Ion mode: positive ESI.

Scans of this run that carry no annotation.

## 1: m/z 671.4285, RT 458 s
89.0618 5
133.0879 4
177.1129 3
199.1304 4
227.2017 2
232.1427 2
283.2653 2
306.1576 2
309.2734 3
311.2943 26
312.3013 7
313.2993 3
401.2314 3
651.4525 3
660.9276 2
667.9105 6
668.0592 2
668.4249 3
668.5036 2
668.9543 10
669.4395 9
671.4304 100

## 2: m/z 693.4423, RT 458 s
89.0606 4
133.0841 8
147.0997 2
184.0723 2
199.1304 4
239.1627 2
254.1381 2
283.2582 2
295.1473 2
298.1726 3
309.2816 7
310.2776 3
311.2930 18
312.3067 5
334.2068 2
689.4847 19
689.9414 2
690.4855 56
690.9622 13
691.4708 25
691.9392 4
693.4407 100

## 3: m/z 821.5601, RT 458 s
173.1180 1
215.1203 2
259.1563 1
273.1804 1
283.2673 1
309.2782 3
311.2955 2
312.2949 2
339.2546 1
537.2908 1
622.5407 1
801.5807 1
817.5377 2
817.5964 1
817.9647 1
818.0153 1
818.5174 4
818.6041 2
819.0039 2
819.5272 16
820.0240 16
821.5608 100

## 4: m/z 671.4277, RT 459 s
89.0652 2
121.1052 2
133.0834 4
135.0814 4
177.1184 3
195.1024 2
199.1320 4
218.1539 2
271.2648 2
297.2776 2
309.2821 4
311.2934 24
312.2957 6
481.3466 4
567.3839 2
667.4167 2
667.9132 4
668.4148 5
668.6099 2
668.9476 7
669.4423 8
671.4283 100

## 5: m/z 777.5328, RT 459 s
133.0849 1
134.0846 1
184.0703 1
199.1332 2
209.1488 2
275.1955 1
283.2646 3
307.2646 1
309.2780 3
310.2817 1
311.2909 2
493.2586 1
671.4377 1
703.2709 1
773.5014 3
773.9714 2
774.4829 4
774.5223 2
774.9877 1
775.5009 27
775.9981 20
777.5344 100

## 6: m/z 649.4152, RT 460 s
89.0563 2
117.0898 4
175.1376 3
177.1213 2
184.0695 3
199.1340 3
215.1297 4
227.2022 3
233.1736 6
309.2781 5
310.2809 2
311.2927 21
312.3026 9
419.2357 2
473.3534 2
645.4525 13
646.4617 38
646.7224 2
646.9332 12
647.3552 2
647.4648 21
649.4151 100

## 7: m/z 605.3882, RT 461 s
87.0451 2
89.0614 1
121.0986 2
133.0883 3
168.1063 1
199.1313 1
221.1361 1
271.2667 1
309.2789 3
311.2939 21
312.2962 3
313.2759 3
329.3033 2
572.3761 2
594.3958 1
601.4423 6
602.4347 16
602.9106 3
603.3914 6
603.4380 13
603.8740 3
605.3882 100

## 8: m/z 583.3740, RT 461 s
89.0580 2
133.0868 2
177.1119 3
221.1385 3
309.2838 2
310.2808 2
311.2921 22
312.2957 8
313.2955 2
343.7449 2
411.3618 2
493.3447 2
525.3943 2
572.3887 2
579.8600 4
580.3765 3
580.4376 2
580.8949 6
581.3552 5
581.3967 9
581.8671 3
583.3755 100

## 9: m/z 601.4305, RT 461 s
89.0575 3
133.0820 6
137.1309 5
199.1331 3
309.2809 6
310.2876 3
311.2949 20
312.2979 3
329.2673 3
451.3997 2
571.3918 2
580.4317 2
584.4667 2
594.3967 5
597.8721 4
598.3959 30
598.8953 20
599.0259 3
599.3997 9
599.4680 5
599.8946 4
601.4300 100

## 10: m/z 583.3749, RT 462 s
89.0586 4
95.0451 1
123.0840 1
133.0885 2
144.0747 1
161.0968 2
177.1131 3
199.1240 2
254.1441 1
276.1542 1
311.2947 18
312.2985 4
427.3552 2
550.3785 1
558.0150 2
563.4091 2
573.3911 2
579.8643 3
580.3912 2
580.8721 4
581.3730 5
583.3757 100

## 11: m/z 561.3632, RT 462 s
85.0981 3
87.0437 2
123.0996 3
133.0907 3
177.1106 4
221.1333 3
232.1282 2
260.2538 2
277.9680 2
311.2944 28
312.2897 7
313.3061 2
318.2070 2
339.2350 2
391.3013 2
473.2871 2
557.4019 3
558.4075 21
558.8821 2
559.3499 13
559.4081 11
561.3623 100

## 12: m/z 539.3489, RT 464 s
81.0715 3
89.0605 9
132.1094 3
133.0940 3
145.0849 3
147.0702 3
168.1153 4
177.1103 8
191.1030 3
211.1385 5
227.1242 3
311.2946 38
312.2968 8
361.2678 3
507.2703 3
528.3558 5
536.2131 3
536.6899 4
537.3265 4
537.3782 11
537.8358 6
539.3508 100

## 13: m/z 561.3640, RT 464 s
81.0706 3
84.0882 2
89.0579 11
99.0782 2
109.0987 3
133.0822 4
159.1176 2
166.0885 3
205.1936 2
224.1357 2
245.1306 3
311.2960 28
312.2960 8
324.2046 3
324.3133 3
526.9637 3
556.2457 3
558.4069 17
558.4500 6
558.8868 6
559.4101 14
561.3640 100

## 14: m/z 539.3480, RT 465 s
161.0966 2
188.1039 4
221.1313 2
225.1137 2
227.2642 2
232.1313 2
262.1280 2
265.1752 3
267.2817 2
283.2610 3
311.2929 31
312.2956 6
313.3017 3
318.1491 3
327.2889 3
335.3334 3
395.2387 2
410.1157 2
442.3683 2
536.4450 5
537.3775 11
539.3511 100

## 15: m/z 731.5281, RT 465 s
89.0580 2
121.0994 3
125.0588 2
133.0860 2
163.1095 2
187.1318 2
199.1337 3
215.1273 6
283.2701 2
309.2736 4
311.2981 7
347.2097 2
712.4671 2
727.4495 4
727.7775 3
727.9592 20
728.4640 9
728.9551 4
729.4744 7
729.9449 2
729.9763 2
731.5289 100

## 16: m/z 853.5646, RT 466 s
81.0733 2
89.0606 5
147.1159 3
227.2019 2
233.1137 3
307.2718 3
309.2775 10
413.3759 2
469.3427 3
539.2663 3
633.4126 3
669.3373 3
831.9930 3
833.5569 3
849.5448 14
849.9910 3
850.0458 4
850.5582 17
850.6882 3
851.6065 74
852.0545 3
853.5667 100

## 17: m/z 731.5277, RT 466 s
133.0904 3
165.0920 3
187.1300 3
189.1132 3
215.1292 14
255.2030 3
269.1353 2
309.2757 8
310.2592 3
310.2902 4
311.2894 9
312.2980 7
338.2234 3
477.3574 3
693.4742 3
727.4466 10
727.9554 25
728.4568 23
728.9602 12
729.4691 17
729.9551 5
731.5255 100

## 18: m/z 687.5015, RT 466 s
89.0585 4
117.0923 5
165.1246 2
175.1329 4
177.1152 2
186.1235 3
215.1318 4
227.2046 2
233.1745 2
303.1818 2
309.2815 7
310.2777 2
311.2989 4
633.4645 2
683.4335 2
683.7408 2
683.9312 9
684.4326 10
684.4977 3
684.9456 4
685.4582 17
687.5022 100

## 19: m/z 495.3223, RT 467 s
79.0519 4
80.0565 3
89.0587 7
133.0793 6
147.1006 3
177.1111 3
227.0947 3
229.1003 3
267.2633 4
272.2375 2
285.1116 3
311.2930 16
312.2997 3
349.7581 3
367.1876 3
429.8728 3
453.3344 3
461.9915 3
492.3793 4
493.2893 2
493.3510 7
495.3224 100

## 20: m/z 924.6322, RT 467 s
89.0578 1
177.1117 1
227.2010 7
228.2034 2
639.3561 2
920.5702 2
920.6132 2
920.6728 2
921.0800 1
921.6129 4
922.0110 1
922.5526 2
922.6124 2
923.0892 3
924.6314 100

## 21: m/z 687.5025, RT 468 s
89.0582 5
117.0925 5
133.0895 4
177.1171 3
186.1247 7
199.0943 3
199.1311 2
215.1428 3
244.1673 3
280.2035 2
309.2785 5
311.2931 8
337.2378 2
683.4409 5
683.7828 3
683.9267 21
684.0855 3
684.4348 20
684.9110 4
685.4479 17
685.9379 3
687.5012 100

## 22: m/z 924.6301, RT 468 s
133.0831 1
227.2003 9
228.2045 2
311.2969 2
313.2978 1
639.3467 1
921.5835 1
922.0392 2
922.6074 2
923.0955 2
924.6318 100

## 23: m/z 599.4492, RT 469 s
85.0984 2
101.0579 1
133.0840 1
144.0752 2
153.0961 1
177.1095 2
190.1169 2
210.1136 1
225.1592 1
227.1965 1
309.2810 2
311.2957 2
411.3540 2
513.8326 1
579.4001 1
596.3759 3
596.9468 1
597.3800 26
597.4931 1
597.7072 16
597.8979 2
599.4492 100

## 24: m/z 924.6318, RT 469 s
133.0856 2
227.1988 14
228.1990 1
283.2627 1
311.2896 1
639.3580 2
920.5779 2
920.6887 1
921.6053 3
922.0032 2
922.0750 2
922.5768 2
923.0963 2
924.6330 100

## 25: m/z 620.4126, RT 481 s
243.9402 7
245.9345 10
246.9220 6
247.9311 10
267.9430 8
269.9355 7
287.9478 10
289.9445 8
309.9498 5
331.9535 13
351.9597 9
393.9718 13
413.9779 12
415.9730 7
455.9846 8
475.9944 14
477.9902 22
540.0065 33
558.0191 16
617.4529 8
617.9290 6
620.4103 100

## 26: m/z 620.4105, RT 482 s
245.9361 14
246.9207 8
247.9311 10
269.9358 10
274.9311 8
287.9432 8
289.9413 12
291.9369 7
311.9467 11
329.9601 8
331.9556 13
349.9636 7
351.9606 10
393.9722 15
415.9719 8
455.9885 12
475.9913 16
477.9890 16
540.0070 36
558.0158 16
617.9297 7
620.4093 100

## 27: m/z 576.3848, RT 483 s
89.0599 4
113.1303 1
133.0886 3
166.0873 2
177.1080 2
188.1055 2
221.1422 1
254.1465 1
265.1617 1
337.3094 1
419.2231 1
439.2538 2
543.3904 2
565.4042 2
565.8895 2
566.4172 1
573.3702 1
573.4288 4
573.9058 4
574.3799 2
574.4146 3
576.3832 100

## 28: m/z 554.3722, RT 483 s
89.0618 4
133.0858 3
166.0894 2
168.1063 1
177.1130 3
199.1224 1
221.1410 2
232.1347 2
265.1660 2
283.1893 1
341.3433 1
358.7744 1
398.3575 1
417.2415 1
464.2843 1
543.3783 2
543.8848 1
551.3863 7
551.8924 1
552.3583 4
552.3951 7
554.3713 100

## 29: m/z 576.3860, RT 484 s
89.0610 3
124.0769 2
133.0835 4
177.1120 1
177.1832 1
188.0953 2
217.1290 2
221.1369 3
232.1279 4
254.1426 3
317.2751 1
329.2926 2
427.2982 1
555.7540 2
565.3856 3
565.8919 3
573.3602 2
573.4312 5
573.9053 5
574.3767 3
574.4029 4
576.3852 100

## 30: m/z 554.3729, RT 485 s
89.0579 2
99.0426 1
124.0810 1
133.0853 4
155.0969 1
177.1106 2
201.1086 1
221.1357 2
232.1275 1
277.1393 1
277.2375 1
305.2973 1
309.1906 2
543.3669 2
543.8799 2
551.3073 2
551.3931 9
551.8924 3
552.0154 1
552.3572 3
552.3901 3
554.3706 100

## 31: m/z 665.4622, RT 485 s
101.0607 7
151.1135 3
184.0738 4
190.1163 4
211.0920 5
223.0962 3
243.1404 3
309.2680 3
311.2987 4
357.7433 3
409.2225 11
410.2261 4
455.3656 4
477.3585 9
483.3649 4
505.3542 3
661.9152 5
662.4115 12
662.4791 4
662.9323 4
663.4556 10
665.4604 100

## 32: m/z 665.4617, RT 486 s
89.0590 3
184.0728 2
184.1026 3
227.2026 2
309.2782 8
311.2912 5
387.2477 2
409.2156 6
477.3357 3
477.3611 4
506.3496 3
586.3779 2
661.4695 3
661.9130 8
662.4386 5
662.7256 2
662.9186 4
663.4087 4
663.4637 17
663.5322 4
663.9240 5
665.4639 100

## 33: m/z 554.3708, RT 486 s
97.1022 3
109.1021 2
121.0933 2
133.0862 5
177.1146 3
188.1046 3
210.1210 4
217.1569 2
221.1465 3
254.1508 3
319.2420 2
358.2726 2
418.2372 2
437.3447 2
522.3945 2
543.3632 2
543.8755 3
551.3901 6
551.8984 4
552.3719 4
552.4827 2
554.3724 100

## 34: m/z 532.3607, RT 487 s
89.0629 2
133.0871 2
135.0748 2
166.0883 2
177.1152 2
227.1298 3
254.1423 2
309.6974 2
341.3121 2
373.2219 2
404.7274 3
481.2745 2
488.3278 2
504.5926 2
521.8593 4
529.3469 2
529.3981 4
529.8521 2
530.3242 2
530.3848 2
530.8527 2
532.3586 100

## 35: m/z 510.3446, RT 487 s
81.0718 3
106.0516 2
107.0648 2
133.0851 12
144.0788 5
177.1094 4
181.0876 2
199.1018 2
241.1275 3
263.1760 3
314.7442 3
336.2525 4
373.2127 4
407.8073 2
464.3923 2
467.3513 5
468.3427 4
493.3961 2
499.3555 3
507.3499 6
508.4132 4
510.3461 100

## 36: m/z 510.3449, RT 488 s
83.0867 2
89.0619 4
95.0514 3
107.0714 3
167.1073 2
177.1173 5
179.1045 2
188.1040 6
210.1133 2
217.1005 3
254.1438 4
267.2630 2
373.2294 2
373.7138 5
382.1537 3
467.3369 4
468.3623 3
499.3721 4
507.8590 4
508.3402 3
508.3837 6
510.3460 100

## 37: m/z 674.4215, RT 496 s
125.0947 6
141.0910 4
175.1067 5
175.1350 6
197.1526 4
215.1272 6
227.2024 24
228.2107 5
239.0927 4
283.2626 8
285.2709 6
291.1769 5
305.1362 5
399.2330 4
411.3698 6
417.2310 9
419.2285 4
670.9396 6
671.4705 34
671.9379 26
672.4459 21
674.4237 100

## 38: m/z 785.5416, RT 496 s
175.1237 3
221.1166 3
283.2676 3
309.2783 4
310.2806 5
312.2964 3
427.2699 3
485.2894 3
597.4481 3
624.5479 3
698.9611 3
709.7316 3
731.4503 3
781.4941 6
781.5669 3
781.9943 6
782.4998 7
782.6136 4
782.9982 9
783.5175 14
784.0025 6
785.5377 100

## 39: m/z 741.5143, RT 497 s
95.0854 2
157.0794 2
161.0952 2
215.1310 2
263.2344 3
287.1927 3
323.2544 3
457.2339 3
485.3166 2
695.8932 2
727.5012 2
737.4728 3
737.9921 3
738.4584 6
738.5127 4
738.7731 2
738.9561 3
739.4661 10
739.5125 12
739.9432 4
739.9860 6
741.5112 100

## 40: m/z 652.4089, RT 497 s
109.1004 4
119.0868 3
177.1073 7
181.1253 4
191.1740 3
199.1410 3
227.1999 20
259.1879 4
310.2793 3
311.2886 3
371.2379 3
391.2529 7
399.2430 4
483.3715 5
525.2628 3
631.2382 3
649.4053 5
649.4464 11
649.9205 13
650.3964 5
650.4607 12
652.4080 100

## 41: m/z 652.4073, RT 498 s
95.0837 2
215.1272 3
216.1299 2
227.1265 2
227.2005 16
244.1678 2
282.1359 2
290.2162 3
309.2782 4
311.2975 4
325.2784 3
381.2231 5
423.3621 4
452.8241 2
582.7382 2
635.4465 2
649.4290 9
649.7591 3
649.9354 3
650.4332 13
650.7918 2
652.4097 100

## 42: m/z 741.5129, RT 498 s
101.0595 3
119.0863 6
189.1138 4
273.1809 3
291.2063 3
309.2781 6
312.3000 3
338.2010 3
425.2798 3
581.4321 3
719.5050 4
729.5062 3
733.8735 3
737.4460 4
737.9542 12
738.4561 9
738.5718 3
738.9639 12
739.4586 11
739.5048 7
740.0035 11
741.5114 100

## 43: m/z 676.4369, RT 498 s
171.1256 4
177.1107 5
181.0914 4
215.1287 5
227.1028 4
227.1976 23
228.2050 8
283.2665 5
309.2777 11
311.2890 8
339.3353 6
405.2977 5
417.2264 7
493.2551 5
529.3374 4
672.9476 5
673.4704 28
673.9377 5
674.4238 100
674.7777 5
674.9265 94
676.4373 90

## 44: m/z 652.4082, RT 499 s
83.0928 3
89.0589 5
133.0868 3
171.0990 3
206.1292 3
215.1272 5
227.1226 7
227.2031 22
309.2756 5
337.1520 3
378.2756 3
381.2176 6
399.2366 6
412.2333 3
483.3592 4
523.3434 3
633.4626 4
649.4067 9
649.4584 9
649.9368 8
650.4437 9
652.4116 100

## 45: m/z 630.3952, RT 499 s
87.0460 3
89.0579 3
135.0868 3
171.0972 4
227.1710 3
227.2033 18
228.2050 5
249.1510 3
270.1666 3
310.2809 3
339.3203 3
361.1681 3
373.2407 3
383.2300 3
439.3622 5
517.8397 3
525.3170 3
627.4307 18
627.9150 8
628.0817 3
628.4052 7
630.3946 100

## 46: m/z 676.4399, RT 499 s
174.0721 4
215.1282 9
227.2010 16
264.2047 6
282.3098 4
311.2897 9
312.2922 6
346.2199 4
360.2155 6
361.2110 5
417.2231 6
433.3474 4
502.1906 5
569.4420 4
617.4520 7
628.5800 4
672.9198 4
673.4514 31
673.5197 7
674.4264 59
674.9225 46
676.4401 100

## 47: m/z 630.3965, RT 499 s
89.0613 8
177.1128 6
177.1731 3
206.0580 3
223.1443 4
227.2001 37
247.0119 3
274.0448 3
309.2839 4
311.3004 3
349.1630 5
431.7585 3
525.2802 3
542.2549 3
610.5517 4
614.4692 3
626.8979 3
627.4322 7
627.4792 3
627.9251 12
628.4153 10
630.3951 100

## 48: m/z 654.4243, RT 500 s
163.1204 3
172.1056 3
183.2064 3
189.1127 4
195.1389 2
227.2036 11
228.2000 5
249.1232 3
311.2987 3
399.2357 8
423.3647 3
537.4531 3
609.3151 3
637.4601 3
638.4467 3
639.6909 3
651.3741 3
651.4448 11
651.9445 12
652.4066 100
652.9091 59
654.4215 85

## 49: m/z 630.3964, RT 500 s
89.0581 5
133.0824 7
149.1329 4
199.1384 7
227.2011 32
228.2013 5
239.9942 4
258.1601 5
309.2806 8
311.2958 8
339.3293 4
411.3580 4
476.3648 5
555.6811 4
626.9294 8
627.4193 7
627.4700 15
627.9163 9
628.4215 14
628.4775 4
628.8886 4
630.3941 100

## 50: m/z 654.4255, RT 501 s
123.1165 3
133.0896 3
168.1106 4
227.1991 11
259.1679 3
309.2798 5
339.3201 3
381.2352 3
399.2368 6
423.3685 4
483.3750 7
637.4615 3
637.5003 3
649.7193 3
650.4237 3
651.4597 13
651.5201 5
651.9363 5
652.0893 3
652.4127 53
652.9156 37
654.4241 100

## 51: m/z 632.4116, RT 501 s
117.0886 2
157.1224 3
215.1313 3
227.2002 20
228.2005 6
239.1762 3
290.2046 2
333.1688 2
491.3217 2
503.2948 2
598.4352 2
607.8958 2
629.3956 6
629.4255 6
629.4596 6
629.9375 12
630.3974 64
630.4937 2
630.5519 2
630.6240 2
630.8937 39
632.4092 100

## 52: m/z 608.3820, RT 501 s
140.1191 2
150.1430 2
165.0054 3
189.1144 2
227.2004 34
228.2065 4
274.1800 2
292.2347 3
309.2726 2
311.2931 2
329.2843 2
349.2155 3
423.3656 3
461.3463 2
544.6379 2
593.4299 2
605.4440 5
605.8922 5
606.4174 8
606.4730 3
606.8679 2
608.3831 100

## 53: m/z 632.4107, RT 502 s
110.1030 1
121.0993 1
133.0882 2
166.1388 2
175.1355 1
187.1110 2
227.2018 12
228.2043 4
238.1605 1
267.2400 1
309.2662 2
311.2887 1
501.2840 1
581.0040 1
611.4615 1
629.4124 3
629.4553 5
629.9338 12
630.3950 41
630.7653 2
630.8955 34
632.4127 100

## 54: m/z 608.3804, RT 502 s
95.0482 2
131.0841 3
137.1409 2
171.1403 2
183.0953 4
227.1983 30
228.1986 5
229.2039 4
253.1841 2
321.1814 2
322.2028 2
350.2704 3
363.2101 3
371.2752 2
395.2490 2
407.2610 2
420.3246 2
456.2686 3
605.4281 7
605.8991 5
606.3908 7
608.3817 100

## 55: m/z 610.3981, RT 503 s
85.1059 2
95.0913 1
175.1336 1
215.1260 1
227.2000 18
228.1992 3
261.1535 1
389.6642 1
411.3612 1
466.2892 1
572.9339 1
574.7430 1
606.9038 2
607.3942 1
607.4446 4
607.9164 3
608.3827 57
608.6393 1
608.7228 1
608.8846 21
610.3970 100

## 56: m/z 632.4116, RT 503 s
89.0568 2
195.0990 2
217.1421 2
227.2007 15
228.2055 4
251.1322 2
289.1053 2
310.2787 2
327.3017 2
373.2224 2
374.2209 3
448.9607 2
469.3780 2
611.9188 2
629.4181 7
629.4573 4
629.4884 5
629.9374 3
630.3960 30
630.4677 4
630.8987 10
632.4102 100

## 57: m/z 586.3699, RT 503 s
99.1156 2
111.0766 3
116.0674 2
127.1096 2
133.0907 2
146.0995 2
149.1367 2
171.1144 2
173.0986 2
183.1140 3
227.1438 3
227.2001 27
228.2025 3
332.9445 2
365.2099 2
546.6334 2
558.0493 2
569.2883 2
575.4010 2
583.3977 5
583.4610 6
586.3694 100

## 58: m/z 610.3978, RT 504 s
93.0709 1
161.0943 1
227.1995 13
228.2036 2
265.7988 1
291.2307 1
309.2792 1
339.3224 1
409.3834 1
423.3605 1
437.3426 1
525.2999 1
589.4261 1
606.7043 1
606.8924 1
607.3993 1
607.4448 2
607.9171 7
608.3834 33
608.4777 2
608.8856 19
610.3963 100

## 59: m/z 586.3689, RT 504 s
109.0972 3
123.0865 3
131.0844 3
133.0883 3
215.0336 3
227.1997 41
228.2031 9
283.1815 3
288.9957 3
291.1602 4
309.2772 4
331.2207 3
345.2050 3
411.3690 4
481.4499 3
562.7237 3
583.3049 3
583.4497 6
583.8862 6
584.3957 4
584.4617 6
586.3700 100

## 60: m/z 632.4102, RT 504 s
149.0924 3
163.1181 2
173.0986 3
227.2010 13
239.1668 2
309.2679 2
311.2877 3
398.2425 2
420.2485 3
443.3770 3
495.3542 2
527.3779 2
573.5331 2
575.4315 2
611.4534 3
628.9100 5
629.4355 2
629.4911 4
629.9418 14
630.4183 12
630.8978 5
632.4122 100

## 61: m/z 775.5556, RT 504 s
117.0904 3
163.0738 3
163.1099 4
185.1119 4
273.1862 5
304.1814 3
309.2754 4
311.2914 4
375.2057 4
533.3895 3
660.4641 4
751.0075 3
767.4850 3
771.5184 13
772.0015 8
772.4810 10
772.5292 9
773.0077 4
773.5083 15
773.5400 13
773.9899 7
775.5528 100

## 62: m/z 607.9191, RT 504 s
89.0580 13
113.0938 11
217.2096 13
227.2023 100
228.2042 13
273.1933 11
539.3392 9
559.1375 10
575.1362 9
592.4979 9
604.0836 10
604.3925 13
604.4648 12
604.9089 12
605.3948 17
605.4360 16
605.8952 28
606.3820 18

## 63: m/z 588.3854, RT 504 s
133.0880 1
157.0903 2
185.1349 1
193.1930 1
211.1475 1
227.2010 14
228.2024 4
262.1675 1
293.1648 1
301.1920 1
411.3625 1
412.4763 1
456.0003 1
485.0357 1
547.3165 1
549.4498 1
585.4379 3
585.9073 4
586.0547 3
586.3685 48
586.8675 29
588.3848 100
